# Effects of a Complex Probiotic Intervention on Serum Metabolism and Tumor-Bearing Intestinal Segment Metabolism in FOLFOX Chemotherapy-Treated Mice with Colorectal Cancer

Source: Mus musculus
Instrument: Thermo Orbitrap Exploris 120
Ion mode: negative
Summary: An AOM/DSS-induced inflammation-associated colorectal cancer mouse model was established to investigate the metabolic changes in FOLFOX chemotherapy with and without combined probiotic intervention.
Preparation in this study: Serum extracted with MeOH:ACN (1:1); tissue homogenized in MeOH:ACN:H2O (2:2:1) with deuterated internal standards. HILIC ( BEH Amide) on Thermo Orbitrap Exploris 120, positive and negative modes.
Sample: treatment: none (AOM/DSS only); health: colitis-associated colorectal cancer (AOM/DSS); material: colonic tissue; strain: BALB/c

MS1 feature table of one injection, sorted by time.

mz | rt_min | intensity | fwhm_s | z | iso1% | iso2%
174.992 | 2.73 | 3.3e5 | 10 | - | - | -
211.001 | 2.73 | 3.0e5 | 3 | - | - | -
301.979 | 2.73 | 2.8e5 | 8 | - | - | -
215.032 | 2.73 | 8.2e4 | 4 | - | - | -
225.926 | 2.73 | 7.4e4 | 7 | - | - | -
359.013 | 2.75 | 9.5e5 | 8 | 1 | 21 | 15
299.005 | 2.75 | 8.7e5 | 10 | 1 | 10 | -
381.006 | 2.75 | 5.2e5 | 8 | 1 | 16 | -
365.030 | 2.75 | 4.1e5 | 8 | 1 | 22 | -
162.939 | 2.75 | 3.9e5 | 8 | - | - | -
361.988 | 2.75 | 2.7e5 | 7 | 1 | 29 | 16
396.981 | 2.75 | 2.5e5 | 8 | - | - | -
173.093 | 2.75 | 2.5e5 | 3 | - | - | -
456.992 | 2.75 | 2.4e5 | 7 | 1 | 20 | 16
463.008 | 2.75 | 2.4e5 | 8 | - | - | -
383.980 | 2.75 | 2.3e5 | 7 | - | - | -
368.005 | 2.75 | 1.8e5 | 7 | 1 | 21 | -
465.982 | 2.75 | 1.5e5 | 7 | - | - | -
447.033 | 2.75 | 1.3e5 | 7 | - | - | -
377.966 | 2.75 | 1.1e5 | 7 | - | - | -
205.000 | 2.75 | 8.8e4 | 8 | - | - | -
501.025 | 2.75 | 8.5e4 | 5 | - | - | -
494.957 | 2.75 | 7.0e4 | 7 | - | - | -
343.036 | 2.76 | 5.9e5 | 7 | 1 | 32 | 25
441.016 | 2.76 | 4.0e5 | 7 | 1 | 29 | 17
286.002 | 2.76 | 3.5e5 | 8 | - | - | -
374.991 | 2.76 | 3.5e5 | 8 | 1 | 13 | -
187.108 | 2.76 | 3.4e5 | 4 | - | - | -
235.973 | 2.76 | 3.0e5 | 24 | - | - | -
206.974 | 2.76 | 2.3e5 | 8 | - | - | -
523.018 | 2.76 | 2.3e5 | 7 | 1 | 27 | 23
478.983 | 2.76 | 2.0e5 | 7 | 1 | 18 | -
116.928 | 2.76 | 2.0e5 | 9 | - | - | -
425.039 | 2.76 | 1.9e5 | 6 | - | - | -
443.990 | 2.76 | 1.7e5 | 6 | - | - | -
346.011 | 2.76 | 1.5e5 | 6 | - | - | -
481.958 | 2.76 | 1.4e5 | 7 | - | - | -
205.997 | 2.76 | 1.3e5 | 8 | - | - | -
459.966 | 2.76 | 1.2e5 | 6 | - | - | -
236.970 | 2.76 | 1.0e5 | 18 | - | - | -
176.980 | 2.76 | 1.0e5 | 7 | - | - | -
192.958 | 2.76 | 9.4e4 | 8 | - | - | -
541.967 | 2.76 | 8.8e4 | 6 | - | - | -
507.041 | 2.76 | 8.5e4 | 5 | 1 | 42 | -
525.992 | 2.76 | 8.2e4 | 6 | - | - | -
412.955 | 2.76 | 7.4e4 | 8 | - | - | -
450.008 | 2.76 | 7.3e4 | 6 | - | - | -
620.996 | 2.76 | 7.3e4 | 5 | - | - | -
428.014 | 2.76 | 7.1e4 | 5 | - | - | -
166.983 | 2.76 | 7.0e4 | 36 | - | - | -
203.103 | 2.77 | 1.9e5 | 4 | - | - | -
194.905 | 2.77 | 8.5e4 | 4 | - | - | -
157.035 | 2.77 | 7.0e4 | 9 | - | - | -
333.986 | 2.78 | 6.0e5 | 2 | - | - | -
209.948 | 2.78 | 5.2e5 | 3 | - | - | -
363.997 | 2.78 | 5.1e5 | 3 | - | - | -
428.990 | 2.78 | 4.7e5 | 2 | - | - | -
348.021 | 2.78 | 4.5e5 | 4 | - | - | -
413.014 | 2.78 | 4.3e5 | 2 | - | - | -
424.006 | 2.78 | 2.4e5 | 3 | - | - | -
342.086 | 2.78 | 1.6e5 | 10 | - | - | -
244.066 | 2.78 | 1.3e5 | 8 | - | - | -
283.255 | 2.78 | 1.1e5 | 80 | - | - | -
387.106 | 2.79 | 8.3e5 | 5 | - | - | -
304.235 | 2.79 | 5.9e5 | 91 | 1 | 9 | -
305.248 | 2.79 | 5.3e5 | 82 | - | - | -
430.069 | 2.79 | 1.8e5 | 4 | - | - | -
306.085 | 2.79 | 1.6e5 | 5 | - | - | -
413.289 | 2.79 | 1.0e5 | 147 | - | - | -
161.913 | 2.79 | 7.2e4 | 9 | - | - | -
937.100 | 2.80 | 7.8e5 | 3 | 2 | 163 | -
1021.084 | 2.80 | 7.7e5 | 4 | - | - | -
812.085 | 2.80 | 6.6e5 | 3 | 2 | 150 | -
1072.603 | 2.80 | 5.7e5 | 3 | 1 | 79 | 44
885.082 | 2.80 | 5.4e5 | 3 | 2 | 62 | -
1010.096 | 2.80 | 5.3e5 | 3 | 1 | 96 | -
125.006 | 2.80 | 5.2e5 | 4 | - | - | -
374.035 | 2.80 | 4.6e5 | 4 | - | - | -
1135.111 | 2.80 | 4.4e5 | 3 | 2 | 77 | -
893.069 | 2.80 | 3.5e5 | 3 | 1 | 64 | -
955.576 | 2.80 | 3.3e5 | 3 | 2 | 58 | -
1081.589 | 2.80 | 3.2e5 | 3 | - | - | -
1019.082 | 2.80 | 3.1e5 | 3 | - | - | -
1073.103 | 2.80 | 2.8e5 | 3 | 2 | 158 | -
822.575 | 2.80 | 2.7e5 | 3 | 1 | 61 | -
1197.616 | 2.80 | 2.7e5 | 3 | 1 | 114 | 79
83.231 | 2.80 | 2.5e5 | 3 | - | - | -
97.122 | 2.80 | 2.3e5 | 3 | - | - | -
331.263 | 2.80 | 2.2e5 | 79 | - | - | -
398.079 | 2.80 | 2.1e5 | 5 | - | - | -
316.033 | 2.80 | 2.0e5 | 7 | - | - | -
244.129 | 2.80 | 1.6e5 | 6 | - | - | -
1199.115 | 2.80 | 1.6e5 | 3 | 2 | 132 | -
1029.071 | 2.80 | 1.6e5 | 3 | 2 | 73 | -
338.011 | 2.80 | 1.5e5 | 5 | - | - | -
134.894 | 2.80 | 1.4e5 | 11 | - | - | -
503.041 | 2.80 | 1.3e5 | 3 | - | - | -
223.932 | 2.80 | 1.2e5 | 5 | - | - | -
830.560 | 2.80 | 8.1e4 | 3 | - | - | -
295.227 | 2.80 | 8.1e4 | 49 | - | - | -
1025.079 | 2.80 | 7.0e4 | 3 | - | - | -
874.593 | 2.81 | 8.6e5 | 3 | 1 | 78 | -
185.021 | 2.81 | 8.0e5 | 3 | - | - | -
79.957 | 2.81 | 7.3e5 | 4 | - | - | -
947.588 | 2.81 | 5.5e5 | 3 | 2 | 58 | -
1146.097 | 2.81 | 5.4e5 | 3 | 1 | 57 | 54
1000.606 | 2.81 | 4.7e5 | 3 | - | - | -
1010.596 | 2.81 | 3.1e5 | 3 | 2 | 165 | -
1080.591 | 2.81 | 2.8e5 | 3 | - | - | -
125.004 | 2.81 | 2.7e5 | 4 | - | - | -
1143.097 | 2.81 | 2.6e5 | 3 | - | - | -
1018.083 | 2.81 | 2.5e5 | 3 | - | - | -
1162.073 | 2.81 | 2.5e5 | 3 | - | - | -
1154.084 | 2.81 | 2.0e5 | 3 | - | - | -
887.079 | 2.81 | 1.8e5 | 3 | - | - | -
1128.116 | 2.81 | 1.7e5 | 3 | - | - | -
1019.583 | 2.81 | 1.6e5 | 3 | - | - | -
1143.597 | 2.81 | 1.6e5 | 3 | 2 | 217 | -
1164.071 | 2.81 | 1.5e5 | 3 | - | - | -
1040.059 | 2.81 | 1.5e5 | 3 | - | - | -
959.576 | 2.81 | 1.3e5 | 3 | - | - | -
1155.582 | 2.81 | 1.2e5 | 3 | - | - | -
326.995 | 2.81 | 1.1e5 | 6 | - | - | -
367.091 | 2.81 | 1.0e5 | 5 | - | - | -
1154.581 | 2.81 | 9.8e4 | 3 | - | - | -
211.039 | 2.81 | 9.7e4 | 3 | - | - | -
383.068 | 2.81 | 8.2e4 | 4 | - | - | -
276.065 | 2.81 | 7.0e4 | 14 | - | - | -
896.071 | 2.82 | 9.4e5 | 5 | 1 | 33 | 45
787.030 | 2.82 | 7.0e5 | 5 | - | - | -
912.044 | 2.82 | 5.6e5 | 5 | - | - | -
403.101 | 2.82 | 4.6e5 | 7 | 1 | 15 | -
181.028 | 2.82 | 4.6e5 | 5 | - | - | -
433.068 | 2.82 | 2.4e5 | 6 | - | - | -
914.042 | 2.82 | 2.4e5 | 5 | - | - | -
205.064 | 2.82 | 1.9e5 | 3 | - | - | -
227.128 | 2.82 | 1.9e5 | 3 | - | - | -
1083.593 | 2.82 | 1.9e5 | 3 | 2 | 67 | -
307.263 | 2.82 | 1.4e5 | 101 | - | - | -
1184.049 | 2.82 | 1.1e5 | 3 | - | - | -
1168.070 | 2.82 | 1.1e5 | 3 | - | - | -
1093.075 | 2.82 | 1.1e5 | 3 | - | - | -
1022.582 | 2.82 | 1.0e5 | 3 | - | - | -
775.045 | 2.82 | 8.5e4 | 3 | - | - | -
332.076 | 2.82 | 7.8e4 | 4 | - | - | -
916.042 | 2.82 | 7.2e4 | 3 | - | - | -
662.016 | 2.83 | 7.8e5 | 5 | 1 | 19 | 31
327.232 | 2.83 | 7.3e5 | 69 | 1 | 26 | -
187.002 | 2.83 | 3.4e5 | 5 | - | - | -
789.028 | 2.83 | 2.5e5 | 5 | - | - | -
934.023 | 2.83 | 2.4e5 | 4 | - | - | -
918.049 | 2.83 | 1.8e5 | 3 | - | - | -
1059.037 | 2.83 | 1.7e5 | 5 | - | - | -
1043.059 | 2.83 | 1.7e5 | 4 | - | - | -
936.019 | 2.83 | 1.6e5 | 3 | - | - | -
920.046 | 2.83 | 1.2e5 | 5 | - | - | -
1061.032 | 2.83 | 1.0e5 | 4 | - | - | -
1045.059 | 2.83 | 1.0e5 | 4 | - | - | -
949.999 | 2.83 | 8.1e4 | 5 | - | - | -
292.035 | 2.83 | 8.0e4 | 8 | - | - | -
522.018 | 2.83 | 7.8e4 | 5 | - | - | -
1081.014 | 2.83 | 7.1e4 | 5 | - | - | -
346.989 | 2.85 | 9.3e5 | 8 | 1 | 8 | -
683.995 | 2.85 | 4.0e5 | 4 | - | - | -
809.009 | 2.85 | 3.6e5 | 4 | 1 | 26 | 40
242.051 | 2.85 | 3.6e5 | 5 | - | - | -
793.035 | 2.85 | 3.0e5 | 4 | - | - | -
364.090 | 2.85 | 2.7e5 | 6 | - | - | -
123.902 | 2.85 | 1.7e5 | 60 | - | - | -
206.030 | 2.85 | 1.4e5 | 8 | - | - | -
699.968 | 2.85 | 1.4e5 | 6 | - | - | -
304.069 | 2.85 | 1.3e5 | 5 | - | - | -
415.305 | 2.85 | 1.2e5 | 141 | - | - | -
795.029 | 2.85 | 1.2e5 | 5 | - | - | -
824.983 | 2.85 | 1.2e5 | 3 | - | - | -
306.251 | 2.85 | 1.2e5 | 63 | - | - | -
226.082 | 2.85 | 8.5e4 | 9 | - | - | -
430.953 | 2.85 | 8.1e4 | 5 | - | - | -
105.019 | 2.85 | 7.8e4 | 14 | - | - | -
558.979 | 2.86 | 5.8e5 | 4 | 1 | 19 | 28
333.986 | 2.86 | 5.5e5 | 5 | 1 | 19 | 23
543.001 | 2.86 | 4.6e5 | 4 | 1 | 29 | 36
493.983 | 2.86 | 3.7e5 | 5 | 1 | 18 | 29
478.007 | 2.86 | 3.1e5 | 5 | 1 | 28 | 32
668.024 | 2.86 | 2.7e5 | 4 | - | - | -
574.955 | 2.86 | 2.2e5 | 4 | - | - | -
705.975 | 2.86 | 2.1e5 | 3 | - | - | -
830.986 | 2.86 | 1.7e5 | 3 | - | - | -
308.055 | 2.86 | 1.6e5 | 10 | - | - | -
336.061 | 2.86 | 1.2e5 | 9 | - | - | -
553.993 | 2.86 | 1.2e5 | 7 | - | - | -
846.961 | 2.86 | 1.2e5 | 3 | - | - | -
689.999 | 2.86 | 1.2e5 | 3 | - | - | -
329.248 | 2.86 | 1.2e5 | 62 | - | - | -
685.988 | 2.86 | 1.2e5 | 7 | - | - | -
596.943 | 2.86 | 1.2e5 | 3 | - | - | -
227.066 | 2.86 | 1.1e5 | 14 | - | - | -
640.978 | 2.86 | 1.1e5 | 4 | - | - | -
815.013 | 2.86 | 1.0e5 | 3 | - | - | -
576.952 | 2.86 | 9.1e4 | 7 | - | - | -
